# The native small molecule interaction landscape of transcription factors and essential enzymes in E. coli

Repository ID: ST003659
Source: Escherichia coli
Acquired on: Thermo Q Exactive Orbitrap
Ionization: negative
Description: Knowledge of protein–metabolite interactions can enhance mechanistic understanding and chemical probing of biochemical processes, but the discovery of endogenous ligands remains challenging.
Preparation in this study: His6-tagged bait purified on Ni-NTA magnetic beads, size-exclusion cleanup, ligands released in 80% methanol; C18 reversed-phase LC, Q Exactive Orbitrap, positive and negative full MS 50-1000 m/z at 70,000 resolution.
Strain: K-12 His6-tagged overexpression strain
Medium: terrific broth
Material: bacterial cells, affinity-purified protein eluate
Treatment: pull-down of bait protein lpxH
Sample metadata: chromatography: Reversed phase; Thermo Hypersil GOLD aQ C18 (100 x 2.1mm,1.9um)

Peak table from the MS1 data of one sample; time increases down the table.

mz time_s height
355.340 174 1.4e4
282.948 174 1.4e4
249.098 174 1.2e4
168.910 175 1.5e4
123.007 176 3.5e4
134.046 179 1.4e4
134.060 179 1.1e4
242.212 180 1.4e4
285.270 180 1.2e4
149.080 180 1.2e4
145.013 181 1.7e4
144.054 181 1.5e4
210.040 181 1.5e4
356.000 181 1.3e4
558.780 181 9.9e3
269.078 184 3.0e4
169.069 184 1.6e4
157.013 184 1.3e4
154.013 184 1.1e4
300.018 185 1.7e4
178.079 185 1.2e4
270.812 187 4.6e4
195.138 187 1.9e4
186.121 187 1.1e4
281.139 187 1.1e4
197.044 187 1.1e4
116.042 188 1.4e4
201.149 189 1.4e4
193.050 189 1.2e4
204.087 190 1.4e4
227.986 190 1.4e4
148.039 190 1.2e4
215.009 192 1.6e4
226.108 192 1.5e4
223.097 192 1.3e4
249.098 192 1.2e4
456.802 192 1.2e4
128.070 193 2.2e4
176.894 194 1.3e4
240.124 196 1.5e4
